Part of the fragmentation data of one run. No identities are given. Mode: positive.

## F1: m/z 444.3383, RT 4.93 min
strong (>30%): 444.338
medium (5-30%): 315.095 389.170
weak (<5%): 179.066 259.032 333.107 371.158 390.174

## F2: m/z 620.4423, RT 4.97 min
strong (>30%): 620.442
weak (<5%): 540.000

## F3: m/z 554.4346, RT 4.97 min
strong (>30%): 89.053 133.081 177.109 371.227
medium (5-30%): 85.095 99.111 113.128 117.086 127.143 134.087 178.111 183.209 221.136 227.235 265.163 271.262 283.174 315.291 327.201 372.230 554.436
weak (<5%): 141.159

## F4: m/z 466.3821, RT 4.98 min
strong (>30%): 89.054 133.082 177.109 283.174
medium (5-30%): 85.095 99.111 113.127 127.145 134.083 183.208 195.120 221.134 239.148 271.262 284.176 315.289 466.383
weak (<5%): 90.056 117.086 178.112 227.236 421.356

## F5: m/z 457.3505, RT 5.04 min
strong (>30%): 457.350
medium (5-30%): 455.350
weak (<5%): 189.161 207.173 208.171 229.159 233.152 234.153 247.169 437.342 438.344 441.343

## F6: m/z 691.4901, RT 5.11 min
strong (>30%): 691.482
medium (5-30%): 451.266 689.479
weak (<5%): 125.091 135.112 161.098 175.154 210.102 349.673 355.285 381.269 399.234 452.271 454.337 455.511 502.032 589.507 684.404 688.410 688.474 689.080 689.405

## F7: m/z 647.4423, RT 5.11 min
strong (>30%): 647.438
medium (5-30%): 337.103 644.449 645.449
weak (<5%): 102.059 133.083 149.055 166.092 215.168 223.123 317.862 338.108 355.198 355.228 564.360 576.393 626.504 633.884 643.469 644.400 644.495 644.759

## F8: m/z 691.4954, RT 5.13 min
strong (>30%): 691.491
medium (5-30%): 689.470
weak (<5%): 133.084 163.151 169.048 203.180 217.087 239.155 259.093 261.111 261.192 273.151 315.278 355.280 357.223 365.140 393.181 444.224 451.269 688.349 688.427 688.500

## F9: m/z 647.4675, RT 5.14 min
strong (>30%): 647.466
medium (5-30%): 337.104 645.447
weak (<5%): 149.128 233.169 271.171 285.226 337.141 338.108 450.385 471.785 529.353 560.824 607.347 609.448 629.413 644.412 644.451 644.893 645.288 645.392 645.951

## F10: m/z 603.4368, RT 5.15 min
strong (>30%): 603.439
medium (5-30%): 601.417
weak (<5%): 89.051 99.109 110.085 121.059 133.082 138.099 173.121 189.111 256.266 291.114 291.223 307.233 324.195 366.145 407.205 409.347 585.391 600.409 600.454 601.467

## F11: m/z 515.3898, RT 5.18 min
strong (>30%): 515.388
weak (<5%): 87.037 133.080 149.056 175.120 194.086 196.130 197.012 214.122 397.272 435.371 467.409 475.294 512.348 512.389 513.368

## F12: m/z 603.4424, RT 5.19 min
strong (>30%): 603.442
weak (<5%): 133.080 138.048 149.058 155.102 166.056 175.104 177.106 240.129 261.103 365.142 366.120 369.718 373.216 419.325 547.210 571.433 583.472 600.416 600.452 601.396 601.427

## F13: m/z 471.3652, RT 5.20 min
strong (>30%): 471.364
weak (<5%): 111.075 121.098 169.084 175.144 195.123 214.182 229.155 259.083 315.143 329.196 389.142 389.167 391.337 415.379 419.336 423.331 451.369 452.404 455.359 468.357 469.328

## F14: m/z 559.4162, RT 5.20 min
strong (>30%): 559.416
weak (<5%): 89.053 151.078 163.069 186.106 191.099 201.147 227.162 233.073 235.168 249.137 273.203 291.228 341.181 343.155 539.361 542.379 556.329 556.394 557.157 557.353 557.400

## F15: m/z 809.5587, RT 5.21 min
strong (>30%): 809.559
weak (<5%): 133.078 149.061 177.104 338.113 365.130 383.316 495.259 496.274 507.375 512.814 539.000 805.534 805.582 805.975 806.467 806.524 806.568 806.613 806.995 807.465 807.554

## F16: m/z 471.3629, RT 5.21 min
strong (>30%): 471.364
weak (<5%): 125.088 131.082 133.081 187.146 195.113 219.168 231.014 231.174 283.064 285.248 297.129 315.133 371.206 389.170 391.342 392.347 419.251 453.329 453.377 468.412 469.325

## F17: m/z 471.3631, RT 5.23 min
strong (>30%): 471.363
medium (5-30%): 391.341
weak (<5%): 89.052 133.079 141.086 153.129 177.110 195.120 196.127 203.020 213.000 247.168 293.309 389.175 392.342 411.357 427.380 435.324 437.343 453.333 455.353 469.342

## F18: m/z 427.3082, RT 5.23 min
strong (>30%): 427.313
medium (5-30%): 381.314 425.340
weak (<5%): 147.114 149.127 151.094 185.132 199.143 221.223 244.182 245.146 301.215 348.314 354.281 355.341 379.340 381.354 382.319 409.347 410.343 411.357 411.393

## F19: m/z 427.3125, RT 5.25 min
strong (>30%): 427.306
medium (5-30%): 381.312 411.358
weak (<5%): 81.066 96.090 151.147 155.104 175.142 199.131 243.162 271.205 289.250 339.273 340.277 363.305 382.316 383.309 393.349 407.325 409.348 412.365 425.319

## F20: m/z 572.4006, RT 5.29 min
strong (>30%): 117.086 175.128 186.121 215.142 569.361 569.398 569.859 570.366
medium (5-30%): 81.025 206.139 233.171 244.163 273.180 273.699 283.258 331.212 389.250 429.273 447.297 505.335 563.372 570.401

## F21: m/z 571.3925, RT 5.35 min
strong (>30%): 115.070 185.113 569.401
medium (5-30%): 81.024 97.056 102.093 117.084 156.089 173.120 175.122 186.120 214.136 215.144 231.159 233.170 243.158 272.192 289.206 302.169 315.288 447.292 561.364

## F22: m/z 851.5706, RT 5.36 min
strong (>30%): 851.572
medium (5-30%): 847.567 848.531 849.039 849.548 849.596
weak (<5%): 124.076 207.135 261.131 423.328 435.202 441.309 455.230 473.279 502.312 506.302 725.401 769.633 770.634 847.984 848.244 850.047

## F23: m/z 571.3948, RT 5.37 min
strong (>30%): 115.070 185.114 214.134 569.401
medium (5-30%): 81.025 99.074 117.085 143.031 156.092 157.114 175.130 186.122 233.171 337.104 387.240 445.283 446.274 496.426 503.319 568.384 568.863 569.332

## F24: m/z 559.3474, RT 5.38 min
strong (>30%): 479.394
medium (5-30%): 87.038 89.053 97.062 108.082 115.067 117.088 124.981 133.082 134.084 137.103 145.106 175.131 177.098 227.168 283.171 480.395 539.390 556.386 556.435 557.311 557.377

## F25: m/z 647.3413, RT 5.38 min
strong (>30%): 647.343
medium (5-30%): 337.103 645.422
weak (<5%): 87.038 89.054 108.077 117.087 175.128 233.171 250.112 281.137 291.208 338.103 338.128 457.349 527.401 528.394 567.381 567.448 644.012 644.446 644.466

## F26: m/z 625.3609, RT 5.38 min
strong (>30%): 622.029
medium (5-30%): 545.402 546.405 623.031
weak (<5%): 540.009

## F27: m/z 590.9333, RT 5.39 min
strong (>30%): 117.086 175.130 233.175 589.432
medium (5-30%): 99.075 100.079 108.080 115.069 118.091 133.081 137.101 146.108 166.124 180.987 204.155 209.051 262.196 265.118 291.218 587.389 587.875 588.410

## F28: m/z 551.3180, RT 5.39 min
strong (>30%): 551.319
medium (5-30%): 549.308 549.370
weak (<5%): 117.086 121.053 133.080 177.107 191.104 209.114 215.126 224.153 277.062 283.180 283.259 315.283 477.242 487.420 495.256 531.408 537.427 548.362 549.260

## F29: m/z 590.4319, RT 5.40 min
strong (>30%): 108.080 117.087 137.104 175.129 233.172
medium (5-30%): 99.074 115.070 146.107 166.125 195.147 204.152 291.219 309.223 411.365 429.374 465.344 587.333 587.414 588.435
weak (<5%): 101.089 176.132 455.262

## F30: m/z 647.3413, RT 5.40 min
strong (>30%): 647.341
medium (5-30%): 567.451 645.427
weak (<5%): 89.052 99.080 117.086 124.076 133.085 137.104 155.093 166.124 175.130 203.112 233.174 250.118 291.219 337.103 527.390 567.387 568.462 643.484 644.459

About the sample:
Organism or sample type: Homo sapiens
MS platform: maXis
Material: skin
Clinical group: healthy
Study: DrugMetabolism
